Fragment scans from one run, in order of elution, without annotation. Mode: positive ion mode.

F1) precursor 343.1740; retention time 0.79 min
mz: 105.0333 106.0364 111.8912 119.0480 127.0064 129.1011 163.0749 164.0780 181.0988 183.0574 185.1617 199.0957 201.1277 202.1046 209.1008 211.1328 215.0628 218.8231 224.1436 229.1244 285.0299 295.0529 296.1419 302.0131 315.1701 326.0606 327.1962 329.1773 341.0833 341.2302
Abund: 48 3 5 6 7 6 100 31 6 5 6 6 6 7 6 7 5 6 6 6 5 6 5 5 5 7 6 5 5 7

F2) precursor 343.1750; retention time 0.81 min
mz: 105.0343 105.0663 106.0352 107.0361 113.0700 116.0751 127.0557 131.0673 133.0713 136.0757 138.0648 156.9966 163.0757 164.0769 165.0812 183.1451 185.1714 199.0969 207.1044 209.0749 209.1296 215.1415 223.9412 230.1066 270.1076 286.1152 306.0626 325.6801 326.0139 327.1134
Abund: 47 5 14 6 5 7 5 6 5 5 6 5 100 16 6 5 5 5 7 6 6 6 7 6 5 5 6 7 5 5

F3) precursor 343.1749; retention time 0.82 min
mz: 105.0333 113.0742 116.0708 120.0872 123.0402 134.0478 136.0801 137.0549 138.0951 151.0766 157.0887 158.9057 163.0752 164.0783 174.0091 185.1705 199.0996 202.0762 211.0576 212.0495 223.1384 230.1397 231.0969 243.0016 247.1254 250.1702 265.1309 269.1509 273.1796 287.0306 301.0462 321.2030 340.7160 341.1498 341.2007 341.2690
Abund: 39 3 3 3 3 6 4 3 3 3 6 3 100 17 4 4 3 3 3 4 3 3 3 3 3 3 3 3 3 3 3 3 3 4 3 3

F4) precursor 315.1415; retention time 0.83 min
mz: 104.0517 105.0325 110.0698 119.0653 139.0501 141.0646 149.0589 150.0621 157.0862 167.0379 170.0581 173.0034 174.9704 183.1165 184.1055 184.9994 201.1236 203.1025 210.0247 211.1039 211.1558 215.1356 219.1291 229.1123 253.0023 254.1517 267.1535 270.9775 281.1124 296.1467 297.0653 299.0796 299.1793 306.1251 306.7864 313.1589
Abund: 6 36 7 5 6 6 100 26 5 6 5 5 5 10 6 6 5 6 5 15 5 5 6 6 5 5 11 5 7 5 5 5 7 5 7 10

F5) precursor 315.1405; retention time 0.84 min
mz: 88.0213 105.0349 105.9260 106.0418 107.0401 121.0326 129.9293 136.0883 142.0603 143.1192 149.0595 150.0635 151.0818 167.0765 182.0794 183.1100 201.1530 203.0999 211.0652 211.1182 233.1569 235.1254 239.2041 256.2672 266.1484 270.0749 272.2686 298.1244 312.1521 313.1599 315.1422
Abund: 5 29 4 8 5 5 5 4 5 5 100 8 4 4 5 7 4 7 4 4 4 4 4 4 4 5 4 4 5 10 4

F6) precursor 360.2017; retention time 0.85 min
mz: 77.0045 105.0340 106.0362 110.0762 125.0221 129.1327 132.0891 143.0455 147.0771 163.0760 164.0791 170.0659 195.0780 199.0538 199.0940 199.1784 218.0590 225.0792 228.1679 229.1149 243.1327 244.0348 246.0954 250.0853 253.0561 261.1411 274.0695 291.1076 301.2050 307.1906 312.2188 319.1714 323.1302 324.6976 358.1867 358.2483
Abund: 4 49 7 4 4 4 3 5 4 100 20 4 4 4 3 3 4 5 4 8 4 4 5 4 5 8 4 5 4 4 4 6 4 5 4 4

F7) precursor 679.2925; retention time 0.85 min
mz: 107.0381 183.1057 186.0746 202.0282 263.1144 273.1158 274.0135 315.0217 337.1033 338.1070 344.1562 365.1364 366.1365 367.1444 383.1205 419.2493 442.9734 475.7569 490.0885 521.9213 526.9209 549.1547 549.9797 553.1271 569.6818 581.2390 649.1628 654.3456
Abund: 7 5 7 5 5 6 7 5 51 18 11 100 21 5 5 5 6 8 8 5 6 5 7 6 5 6 7 6

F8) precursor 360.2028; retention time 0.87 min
mz: 86.0053 95.0841 105.0333 105.0683 106.0366 130.0685 132.0799 133.0621 149.0186 163.0049 163.0747 164.0769 165.0701 180.0860 181.0533 185.1686 186.0204 186.1235 213.1568 214.1627 223.0939 229.1140 243.1318 245.0889 246.1444 257.0827 260.0370 261.1475 283.2534 284.7848 286.2732 290.0772 291.0093 300.6703 324.8266 358.1970
Abund: 5 4 56 4 11 4 4 5 4 4 100 21 5 5 5 4 4 4 6 5 4 7 4 4 6 4 5 4 4 5 5 4 4 4 4 8

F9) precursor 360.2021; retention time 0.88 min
mz: 105.0335 106.0373 125.0243 133.0643 140.0507 149.9642 155.0766 159.0812 163.0757 164.0776 165.0803 176.9459 181.0425 183.1111 184.1565 185.0535 185.1600 213.0874 213.1573 227.1871 228.1562 229.1176 230.0862 230.1367 233.1235 243.1284 244.0938 267.0705 270.0846 289.1027 297.1330 302.1097 328.1448 343.9940 347.8474 358.2036
Abund: 43 4 3 3 3 3 3 3 100 21 3 3 3 5 3 3 6 3 2 3 3 9 2 3 3 2 3 3 4 3 3 3 3 3 3 8

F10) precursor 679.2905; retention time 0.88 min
mz: 110.0771 183.1138 213.0322 241.1454 256.1717 259.0695 293.0207 334.1417 337.1062 338.1088 339.1125 357.1201 365.1355 366.1393 367.0364 367.1490 407.0201 446.0546 450.1499 462.6852 464.4576 510.5414 512.2410 519.1721 544.1664 582.2172 585.1523 636.2936 644.9244
Abund: 4 4 4 5 4 5 4 4 38 9 5 5 100 22 4 7 4 4 5 4 5 5 4 4 5 4 5 4 4

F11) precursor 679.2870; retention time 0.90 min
mz: 138.0553 164.0727 215.1414 234.9577 262.0543 279.1389 292.9900 337.1048 337.2491 338.1057 339.1039 346.1436 352.9315 364.8227 365.0544 365.1354 366.1387 367.1492 368.1533 390.0910 404.2049 411.1382 412.1426 455.0101 464.0676 491.1409 494.0226 529.5530 530.1205 542.0532 550.2034 599.6998 630.0493 633.3026 675.8199 677.2991
Abund: 5 5 5 5 5 5 5 75 5 5 8 5 5 7 7 100 42 11 6 6 7 6 5 5 6 7 6 5 6 6 8 6 5 5 5 5

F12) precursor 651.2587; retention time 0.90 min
mz: 120.0785 130.0517 149.0622 241.1453 267.0996 269.0627 273.1058 277.0631 308.1496 320.0493 322.3335 327.1528 331.1136 336.8622 337.1044 338.1092 339.1057 365.1310 433.2472 471.0800 474.1058 480.0600 482.7037 507.1773 547.0644 648.3017
Abund: 6 6 5 5 5 6 11 5 5 7 5 6 6 5 100 17 13 5 7 5 6 5 8 7 5 5

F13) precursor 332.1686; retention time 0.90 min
mz: 82.9823 104.9969 105.0327 105.0743 106.0356 138.0927 148.1169 148.8850 148.9991 149.0590 149.0938 150.0619 151.0650 151.0986 157.0588 159.0926 163.0632 173.0766 173.1053 185.1676 213.0931 214.8732 242.1468 244.0937 263.0853 265.1373 270.1597 273.0696 286.0578 296.0098 299.1104 314.1662 317.1080 330.1916
Abund: 3 3 21 3 6 3 3 3 3 100 3 11 2 3 2 2 2 3 2 3 3 2 3 3 3 3 3 2 3 3 3 2 3 2

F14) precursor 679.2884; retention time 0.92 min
mz: 105.0825 145.0740 149.0567 202.2175 231.1271 235.0430 251.0263 265.1341 285.0901 324.0136 335.2147 337.1041 338.1066 338.9163 341.2410 342.1268 363.7943 365.1345 366.1397 367.1419 425.1570 425.2513 449.2476 502.0320 505.1777 506.1569 561.5623 600.2648
Abund: 6 6 5 6 6 5 6 7 6 7 5 64 23 7 5 7 7 100 21 10 7 7 6 7 5 7 5 7

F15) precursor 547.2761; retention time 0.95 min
mz: 118.0659 119.0501 131.1424 132.0822 143.0748 144.0795 146.0603 147.0605 159.0900 160.0765 163.0793 164.0830 170.0638 188.0699 189.0763 198.0181 205.0973 206.1009 233.0822 251.9944 261.1314 301.9888 310.1074 337.1049 337.1470 338.1005 343.2016 384.0239 405.7856 420.1618 444.7034 447.1429 503.9138 535.2513 538.2318 545.2988
Abund: 8 5 5 13 8 19 32 7 7 6 4 4 4 100 20 4 100 39 4 4 4 4 5 14 5 8 4 5 5 5 5 6 4 5 5 4

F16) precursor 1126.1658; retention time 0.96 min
mz: 103.8510 115.0555 117.0561 118.0629 143.0764 144.0812 146.0594 159.0947 162.8196 170.0593 188.0705 189.0742 204.9638 205.0976 206.1013 246.0455 261.1668 303.0955 409.1831 433.9263 493.0200 547.0692 565.9629 612.6777 646.3643 676.0062 697.6782 723.0458 789.9961 802.8071 922.0096 922.4291 923.0115 924.0058 925.2272 930.0114
Abund: 3 3 3 3 5 4 23 6 3 5 68 17 3 100 16 3 3 3 3 3 3 3 4 3 3 3 3 3 9 3 50 3 10 5 3 3

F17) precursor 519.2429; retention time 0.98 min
mz: 79.9940 110.0717 117.0583 117.0734 118.0652 119.0654 130.0722 140.1166 144.0799 146.0600 147.0646 159.0912 166.9789 168.8081 169.8975 170.0599 188.0710 189.0750 196.8420 203.0130 205.0962 206.1012 207.0936 230.0614 232.0653 254.0441 261.1476 280.1399 337.1059 363.6769 402.7355 411.6587 426.1747 429.0199 498.4916 505.5535
Abund: 3 8 3 4 18 3 4 3 13 31 6 15 4 4 5 7 82 12 3 3 100 9 3 4 3 4 4 3 5 4 3 4 4 4 4 4

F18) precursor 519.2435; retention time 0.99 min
mz: 91.0542 101.0456 117.0704 118.0642 119.0708 132.0806 132.9704 142.0651 142.1741 143.0741 144.0777 146.0603 147.0640 147.0880 151.0327 156.0762 159.0918 160.0883 170.0587 188.0707 189.0761 205.0974 206.1024 225.0376 294.1281 296.1264 316.1416 318.1680 319.1183 337.1026 345.1642 407.1528 414.1193 476.1476 507.4945 508.5175
Abund: 3 3 3 16 3 5 3 3 3 3 11 35 6 3 3 3 4 3 12 56 6 100 8 3 3 3 4 3 3 6 3 3 3 3 3 3

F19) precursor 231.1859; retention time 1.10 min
mz: 87.9729 94.0651 108.0753 110.0981 112.0721 113.9597 114.8849 116.0472 116.0708 117.0719 118.0891 119.0610 119.0827 129.1057 132.0411 132.1018 138.0928 141.0478 144.0819 153.0381 176.1217 183.0305 183.1112 184.1168 185.0110 185.1239 185.1630 189.1248 196.0895 197.0133 211.1092 215.0336 215.0910 223.1118 229.1109 229.1539
Abund: 5 5 4 5 5 5 5 4 100 11 11 5 6 10 4 12 5 5 5 6 5 5 23 5 5 5 5 5 5 5 6 5 5 5 5 27

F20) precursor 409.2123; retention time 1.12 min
mz: 93.0514 94.8689 110.0729 117.0667 118.0646 127.0175 129.1030 130.0661 132.0787 143.0732 144.0790 146.0616 188.0080 188.0711 189.0761 197.0846 205.0975 206.0995 207.1035 213.0496 213.1076 225.0116 242.0462 272.0594 273.0499 279.1289 293.1602 296.2219 332.2216 342.1598 344.1672 346.1472 366.1489 375.2528 392.6872 394.0936
Abund: 7 8 7 8 26 7 7 13 18 12 13 31 7 60 13 7 100 36 7 9 7 7 7 7 8 7 7 7 7 7 8 7 8 8 8 7

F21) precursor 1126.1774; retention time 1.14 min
mz: 117.0582 118.0650 132.0825 144.0802 146.0601 159.0907 160.0944 188.0700 189.0752 205.0975 206.0999 207.0999 677.9708 789.9807 922.0104 923.0173
Abund: 2 3 3 3 13 4 4 68 10 100 25 3 3 4 28 10

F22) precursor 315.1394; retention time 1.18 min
mz: 100.9116 105.0342 116.0686 120.0828 145.1003 149.0604 150.0619 150.9812 153.0675 157.0687 157.0876 173.1315 177.9921 180.9809 183.0949 187.0685 203.0978 243.8825 254.1072 255.0748 257.2547 267.0248 300.1084 313.1587
Abund: 5 44 6 5 5 100 16 5 5 5 11 6 7 5 10 8 6 5 6 5 5 6 5 7

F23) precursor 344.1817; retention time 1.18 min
mz: 91.9137 93.0284 105.0327 106.0368 107.0421 111.0451 120.0582 127.0847 130.1015 155.0790 157.0936 163.0760 163.1190 164.0791 165.0828 176.0952 179.0361 183.0974 185.0750 188.0706 189.1219 196.1005 197.0148 199.0434 213.1175 228.1501 260.0817 299.0897 324.2425
Abund: 5 5 40 14 4 5 4 5 5 5 5 100 7 16 5 6 5 7 5 9 5 5 5 4 5 6 5 5 5

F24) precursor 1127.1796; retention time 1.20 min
mz: 118.0650 130.0663 143.0692 144.0810 146.0604 159.0912 170.0632 170.9303 188.0702 189.0746 190.0692 205.0975 206.1013 207.0998 227.0851 321.9371 471.0626 501.1544 677.9901 678.9609 789.9809 794.0588 922.0131 923.0121 924.0049
Abund: 6 3 2 3 16 7 2 2 100 12 2 77 8 5 2 2 2 2 4 3 4 2 44 15 4

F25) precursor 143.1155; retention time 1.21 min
mz: 83.9961 89.0409 91.0563 97.1006 107.0886 110.0083 113.0594 115.0551 116.0535 117.0711 118.0469 118.0669 123.0975 124.0435 125.0963 127.0534 130.0585 133.0528
Abund: 40 40 46 30 72 46 54 58 28 44 48 100 40 42 42 40 44 48

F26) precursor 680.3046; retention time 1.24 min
mz: 188.0653 189.0892 193.1077 205.0958 226.8936 245.1325 295.1280 298.1416 321.0961 321.1317 337.1029 338.1071 339.1118 365.0051 365.1340 366.1392 367.1477 369.1088 399.1600 409.0847 411.9975 438.2280 479.8163 499.0827 540.7441 554.2688 601.3177 645.3689 660.8927 674.0381
Abund: 6 6 6 8 6 6 8 6 6 6 61 16 7 6 100 30 7 11 7 6 6 7 8 7 6 6 7 6 6 8

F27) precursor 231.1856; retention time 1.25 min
mz: 105.0320 111.1227 116.0702 116.0955 117.0735 118.0849 123.0424 128.9791 132.1038 144.1153 146.0624 155.1193 158.9559 159.1239 164.0193 165.0574 169.1234 171.0943 174.0773 178.9139 183.1128 184.1172 184.9913 185.1265 185.1969 188.1186 190.1351 201.1164 211.1067 214.1045 219.0320 223.1058 228.1742 229.1169 229.1526 229.1815
Abund: 22 7 100 8 7 32 7 8 7 8 8 12 7 6 7 8 6 7 7 8 36 10 8 6 8 7 8 8 8 6 7 7 7 12 65 7

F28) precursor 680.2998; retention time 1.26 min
mz: 132.0776 147.0735 169.1027 205.0971 244.1032 245.1232 249.0613 285.1117 294.1791 318.0995 337.1053 337.1726 338.1081 339.1091 352.1924 365.1351 366.1372 366.2169 367.1435 369.1177 370.1209 379.0991 409.1893 410.1672 417.1350 426.0513 457.2695 508.2511 517.0812 518.2258 566.2606 626.1229 634.9402 653.8372 671.1091 677.2942
Abund: 4 3 3 3 3 4 5 4 3 3 69 3 12 5 3 100 16 3 2 5 4 3 4 3 3 4 3 3 3 3 3 4 3 3 4 6

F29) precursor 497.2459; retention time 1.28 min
mz: 86.0163 138.0553 140.0789 143.1097 146.0623 156.0363 159.0729 160.9928 178.0319 188.0802 205.0961 229.1115 267.1419 281.2023 283.9933 311.2498 316.1307 322.1265 335.1855 337.1029 338.1055 339.1049 356.9509 365.1383 365.1987 366.1396 381.1031 382.7974 428.7312 430.1528 495.2272
Abund: 11 9 10 8 13 8 5 8 8 10 7 7 8 9 8 8 8 9 8 100 15 5 8 8 8 7 8 9 9 8 7

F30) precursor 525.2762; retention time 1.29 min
mz: 149.0598 158.0196 159.0912 175.1177 183.1030 251.0074 261.1538 269.9833 287.0575 295.1515 296.1569 337.1010 338.1138 365.1331 366.1394 366.1835 367.1448 391.1009 391.1956 396.6848 411.1583 413.2171 427.1863 443.0946 468.1069 476.1124 493.3422
Abund: 7 7 8 8 7 8 9 7 7 5 9 14 12 100 36 7 14 7 8 7 7 7 10 8 8 8 10

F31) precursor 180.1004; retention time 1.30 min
mz: 105.0356 107.0648 121.0649 123.0460 137.0945 141.9559 143.1069 145.9326 150.0933 159.9703 163.1343 165.0522 171.0839
Abund: 47 40 49 53 40 74 51 55 43 34 47 87 100

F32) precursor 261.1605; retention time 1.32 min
mz: 93.0726 125.0940 130.0494 131.0536 132.1019 133.1050 142.0466 143.0740 143.1042 144.0817 158.1171 159.0919 170.0620 170.1146 170.1929 171.0858 172.1362 180.0912 181.0495 188.0680 189.1247 190.0666 198.1127 199.1129 201.9914 209.8576 225.1627 226.0676 231.1180 238.0706 239.1579 243.1315 244.1176 244.1559 245.0915 245.1234
Abund: 4 6 18 3 100 11 4 4 8 5 4 7 4 7 4 12 4 4 4 4 4 8 45 7 4 4 4 3 4 4 4 5 33 3 21 11

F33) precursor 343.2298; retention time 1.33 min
mz: 84.1146 97.0935 99.9473 105.0330 106.0353 119.0458 125.0465 135.0442 136.0734 150.9837 155.0295 155.0890 156.0065 163.0753 164.0783 183.0993 184.0982 185.1091 229.1107 242.9953 245.1698 267.9973 288.1264 305.1065 341.2659
Abund: 5 5 7 58 7 5 6 5 8 5 6 6 5 100 18 82 14 6 5 5 5 7 5 5 3

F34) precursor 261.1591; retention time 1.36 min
mz: 107.0524 119.0523 124.0878 125.0554 125.1132 129.8522 130.0267 130.0486 132.1021 133.1034 141.0855 143.1053 144.0813 154.9503 158.1096 159.0917 160.0934 162.0840 171.0344 171.0874 176.0451 180.1153 187.0903 198.1107 199.1196 204.1362 212.1392 227.0645 233.0543 243.0389 243.1328 244.1182 245.0874 245.1214 245.2320 246.0922
Abund: 5 5 5 5 5 5 5 20 100 10 5 10 6 5 5 11 12 6 5 9 5 7 5 35 8 6 7 5 5 5 18 71 12 16 5 6

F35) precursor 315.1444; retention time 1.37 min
mz: 105.0334 110.0688 148.9700 149.0601 150.0663 172.0970 173.1097 177.0928 183.0895 184.1052 195.0772 221.1883 225.0135 228.7903 229.1152 255.1352 259.0854 262.1573 265.0563 267.1761 271.0298 272.2554 303.1266 313.1911
Abund: 38 5 5 100 13 5 5 5 6 5 6 5 5 5 6 6 5 6 5 4 5 5 5 7

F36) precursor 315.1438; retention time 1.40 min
mz: 105.0336 106.0374 111.0137 111.0787 130.0721 130.1243 136.0743 148.8171 149.0592 150.0607 155.1212 183.0959 198.1524 203.0610 203.0889 206.8669 223.0671 229.1243 237.1358 244.1062 249.1302 270.1238 277.0698 295.0083 297.0336 304.0863 309.0717 313.2015
Abund: 17 5 4 4 4 4 4 5 100 17 5 8 5 4 4 4 5 4 4 4 4 5 4 4 4 4 4 3

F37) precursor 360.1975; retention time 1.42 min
mz: 80.0064 105.0323 106.0345 119.0826 125.0954 140.0388 163.0746 164.0799 184.9128 197.0733 199.0632 214.0898 221.1127 229.1178 230.1064 233.0657 243.1596 245.1190 280.1364 294.1585 307.0232 330.2024 343.1528 343.2074 344.1591 345.1597 356.4139 358.2016
Abund: 6 17 6 5 5 6 100 14 6 5 5 6 3 10 10 6 5 5 6 5 6 5 20 6 9 3 6 3

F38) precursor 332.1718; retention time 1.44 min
mz: 79.9459 105.0326 105.0723 110.0750 149.0599 150.0619 151.0595 159.0736 174.0982 175.0861 183.1084 193.0994 201.0937 202.0846 203.1306 204.1448 207.0328 212.0234 213.1570 217.1309 229.1143 230.1185 252.1711 272.1603 277.7122 285.0731 293.0445 303.0937 306.1458 324.1209 329.2168 330.1950 330.2350
Abund: 4 32 4 5 100 11 4 4 4 4 6 4 5 5 5 4 4 4 5 6 4 4 4 5 4 3 4 5 4 4 4 4 4

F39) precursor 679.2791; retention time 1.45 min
mz: 110.0688 154.0359 183.1218 194.1009 207.0671 237.1021 265.0466 280.9156 305.0162 313.2068 329.0400 337.0593 337.1049 338.1055 360.9478 362.0593 364.1128 365.1346 366.1378 367.1373 423.0849 439.0523 440.9501 471.0973 504.2798 505.7588 520.1828 521.1356 600.5425 618.3357 675.6184
Abund: 6 7 6 8 9 10 10 7 8 8 7 7 55 13 6 7 6 100 33 6 7 7 7 9 7 7 7 7 7 9 7

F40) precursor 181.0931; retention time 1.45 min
mz: 97.9680 100.0367 100.9356 105.0336 115.9722 122.0496 123.0460 125.0576 141.0831 141.9616 147.0854 149.9642 159.9680 160.0406 160.9852 161.1027 162.0805 163.0225 165.0920 166.0909 170.1177
Abund: 100 31 24 23 24 26 31 25 24 56 23 25 23 30 27 26 30 23 60 29 23

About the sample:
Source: Homo sapiens
Instrument: maXis
Preparation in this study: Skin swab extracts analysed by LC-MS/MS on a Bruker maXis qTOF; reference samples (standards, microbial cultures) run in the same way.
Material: skin swab
Data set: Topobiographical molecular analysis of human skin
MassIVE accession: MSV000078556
